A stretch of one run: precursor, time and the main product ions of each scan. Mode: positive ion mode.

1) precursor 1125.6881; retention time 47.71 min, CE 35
strong (>30%): 1066.621 1067.637 1107.632
medium (5-30%): 996.642 1106.618
weak (<5%): 864.677 865.653 900.517 994.876 995.587 1038.665 1039.738 1063.736 1068.740 1096.729 1097.829

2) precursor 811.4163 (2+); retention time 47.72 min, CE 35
strong (>30%): 679.868 680.499 736.334 737.020
medium (5-30%): 666.118 722.347 723.049 728.255 787.806 788.548 793.194 794.062 801.704 1065.526 1066.542 1164.541 1165.510 1166.548 1221.612 1222.574
weak (<5%): 681.617 994.405

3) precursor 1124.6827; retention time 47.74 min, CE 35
strong (>30%): 1065.725 1066.653
medium (5-30%): 994.577 995.587 1105.687 1106.648
weak (<5%): 863.612 864.578 898.548 899.648 948.679 1037.678 1038.681 1061.761 1062.765 1067.581 1095.650 1096.634

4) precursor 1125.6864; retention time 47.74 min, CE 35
strong (>30%): 1066.623 1067.656
medium (5-30%): 995.620 996.670 1106.580 1107.648
weak (<5%): 864.540 865.572 899.598 900.731 994.831 1038.709 1039.691 1062.701 1063.737 1096.630 1097.722

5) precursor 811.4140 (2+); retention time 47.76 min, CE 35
strong (>30%): 680.118 736.702
medium (5-30%): 666.586 680.994 722.666 737.539 788.194 788.921 793.659 1065.440 1164.558 1165.601 1221.603 1222.587
weak (<5%): 665.817 723.464 727.679 801.752 994.414 1066.518 1166.677 1223.650

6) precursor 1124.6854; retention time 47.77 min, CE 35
strong (>30%): 1065.637 1066.627
medium (5-30%): 995.580 1105.760 1106.643
weak (<5%): 863.457 864.565 882.484 899.550 994.609 1037.710 1038.678 1062.784 1067.661 1095.607 1096.651

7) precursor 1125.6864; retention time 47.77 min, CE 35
strong (>30%): 1066.587 1067.612
medium (5-30%): 995.713 1106.623 1107.651
weak (<5%): 864.480 899.536 949.697 994.950 996.603 1038.628 1039.598 1062.784 1063.718 1096.679 1097.719

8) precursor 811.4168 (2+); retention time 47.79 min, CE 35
strong (>30%): 680.191 736.350 737.082
medium (5-30%): 666.155 681.006 722.694 723.453 788.327 793.221 793.897 801.804 1065.459 1066.579 1164.604 1165.601 1221.579 1222.594
weak (<5%): 738.016 789.071 994.439 995.451 1166.630

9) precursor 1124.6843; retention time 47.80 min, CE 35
strong (>30%): 1065.603 1066.615
medium (5-30%): 995.521 1105.655 1106.631
weak (<5%): 863.341 864.380 898.584 899.606 949.764 994.579 1037.695 1038.657 1062.687 1067.553 1095.563 1096.634

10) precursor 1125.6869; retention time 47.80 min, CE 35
strong (>30%): 1066.620 1067.612 1107.652
medium (5-30%): 995.612 996.636 1106.617
weak (<5%): 863.738 864.548 865.611 899.622 900.513 949.632 950.744 994.819 1038.602 1039.651 1062.596 1063.720 1068.644 1096.678 1097.737

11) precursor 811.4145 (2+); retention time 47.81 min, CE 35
strong (>30%): 680.128 736.656
medium (5-30%): 666.122 680.967 722.662 727.918 737.481 788.242 788.990 793.053 794.154 801.658 1065.492 1066.465 1164.539 1165.609 1221.605 1222.662
weak (<5%): 308.187 723.521 994.530 1166.550

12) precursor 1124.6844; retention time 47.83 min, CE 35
strong (>30%): 1065.765 1066.677
medium (5-30%): 994.497 995.604 1105.626 1106.633
weak (<5%): 863.555 864.600 881.466 882.474 898.550 899.583 948.653 949.671 1037.637 1038.654 1062.788 1067.567 1095.658 1096.749

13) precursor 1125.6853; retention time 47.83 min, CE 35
strong (>30%): 1066.777 1067.681
medium (5-30%): 995.601 996.688 1065.979 1106.694 1107.682
weak (<5%): 865.663 899.546 900.585 950.759 994.829 1038.698 1039.652 1063.645 1068.538 1096.642 1097.728

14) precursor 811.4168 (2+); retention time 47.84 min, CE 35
strong (>30%): 680.150 736.688
medium (5-30%): 666.588 680.974 722.720 727.894 737.415 788.146 788.881 793.305 794.074 1065.470 1066.495 1164.587 1165.543 1221.597 1222.509
weak (<5%): 665.826 723.454 801.640 994.350 1166.651

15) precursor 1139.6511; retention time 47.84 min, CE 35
strong (>30%): 1081.618 1121.594
medium (5-30%): 1081.004
weak (<5%): 914.667 1010.562 1037.637 1053.567 1077.673 1082.663 1111.693

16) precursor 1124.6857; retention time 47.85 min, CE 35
strong (>30%): 1065.635 1066.639
medium (5-30%): 994.580 995.613 1105.668 1106.640
weak (<5%): 863.471 864.531 898.590 899.622 948.610 949.648 1037.610 1038.667 1061.651 1062.796 1067.682 1095.574 1096.724

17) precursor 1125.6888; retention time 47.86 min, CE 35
strong (>30%): 1066.835 1067.680 1107.692
medium (5-30%): 996.656 1066.060 1106.612
weak (<5%): 864.409 865.517 899.477 900.673 950.638 968.718 994.979 995.717 1038.668 1039.591 1063.783 1068.603 1096.685 1097.646 1105.994

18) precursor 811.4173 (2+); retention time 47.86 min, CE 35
strong (>30%): 680.510 736.596
medium (5-30%): 666.141 679.818 722.676 737.476 787.855 788.517 793.183 1065.604 1164.484 1165.591 1221.511
weak (<5%): 308.215 666.938 727.689 794.098 802.084 994.419 1066.551 1166.576 1222.543

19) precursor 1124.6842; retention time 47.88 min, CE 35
strong (>30%): 1065.833 1066.676
medium (5-30%): 995.572 1038.777 1105.740 1106.737
weak (<5%): 863.499 864.602 882.554 899.518 949.702 994.548 1037.697 1061.958 1062.866 1067.661 1095.567 1096.627

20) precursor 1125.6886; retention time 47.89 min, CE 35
strong (>30%): 1066.880 1067.679
medium (5-30%): 996.592 1066.148 1106.635 1107.647
weak (<5%): 864.481 865.560 900.649 995.529 1038.696 1039.659 1063.667 1068.591 1096.546 1097.616 1106.003 1108.697

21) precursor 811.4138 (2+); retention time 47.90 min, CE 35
strong (>30%): 680.061 736.337 736.977
medium (5-30%): 666.017 666.867 681.006 722.750 728.086 788.092 793.638 801.768 1065.509 1066.507 1164.530 1165.532 1166.595 1221.559 1222.559
weak (<5%): 308.206 788.916 994.407 995.401

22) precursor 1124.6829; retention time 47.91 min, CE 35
strong (>30%): 1066.660
medium (5-30%): 995.644 1065.713 1106.628
weak (<5%): 864.330 898.858 899.590 949.562 994.479 1038.607 1067.651 1095.722 1096.703 1105.897 1107.782

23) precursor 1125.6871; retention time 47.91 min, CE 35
strong (>30%): 1066.566 1067.565
medium (5-30%): 995.687 996.655 1106.622 1107.612
weak (<5%): 864.492 865.537 899.592 900.623 950.548 995.068 1038.619 1039.701 1062.732 1063.791 1068.521 1096.597 1097.658

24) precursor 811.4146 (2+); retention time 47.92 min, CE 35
strong (>30%): 680.148 736.627
medium (5-30%): 665.831 666.561 681.008 722.407 723.070 737.433 788.169 788.989 793.212 794.010 1065.470 1164.522 1165.602
weak (<5%): 308.179 727.801 801.715 1066.490 1166.654 1221.626 1222.681

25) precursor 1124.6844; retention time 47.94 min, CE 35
strong (>30%): 1065.767 1066.617
medium (5-30%): 995.592 1105.740 1106.661
weak (<5%): 863.455 864.438 881.493 882.533 898.732 899.637 949.636 994.513 1037.577 1038.687 1062.776 1067.517 1078.573 1095.615 1096.670

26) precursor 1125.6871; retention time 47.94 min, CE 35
strong (>30%): 1066.712 1067.640
medium (5-30%): 995.507 996.578 1065.975 1106.677 1107.697
weak (<5%): 864.452 865.476 899.613 949.387 950.445 1038.686 1039.682 1062.569 1063.695 1068.550 1096.825 1097.777

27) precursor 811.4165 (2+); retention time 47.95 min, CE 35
strong (>30%): 680.510 736.688
medium (5-30%): 666.202 679.839 722.287 723.035 727.817 737.479 788.238 788.904 793.540 1065.501 1164.526 1165.589 1221.569 1222.615
weak (<5%): 801.742 994.499 995.474 1066.518 1166.637 1223.646

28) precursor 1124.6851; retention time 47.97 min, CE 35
strong (>30%): 1065.682 1066.640
medium (5-30%): 994.569 995.660 1105.698 1106.682
weak (<5%): 863.567 864.504 881.610 898.455 899.523 948.747 949.661 1037.665 1038.654 1062.748 1067.624 1095.721 1096.723

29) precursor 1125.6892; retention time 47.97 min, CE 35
strong (>30%): 1066.642 1067.629
medium (5-30%): 995.688 996.726 1106.667 1107.668
weak (<5%): 864.623 865.565 899.585 900.684 950.663 994.977 1038.687 1039.699 1062.643 1063.816 1068.579 1096.726 1097.603

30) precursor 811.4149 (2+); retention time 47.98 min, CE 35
strong (>30%): 680.084 736.680
medium (5-30%): 666.543 680.969 722.729 737.503 787.867 788.512 793.208 794.039 1065.445 1066.518 1164.516 1165.526 1221.635 1222.593
weak (<5%): 665.869 723.594 801.744 994.516 995.515 1166.550

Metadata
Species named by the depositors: Brassica oleracea var. capitata
MS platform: LTQ-FT (Thermo Fisher Scientific)
This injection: organism: Brassica oleracea var. capitata; tissue: leaf; cultivar: T-767
Data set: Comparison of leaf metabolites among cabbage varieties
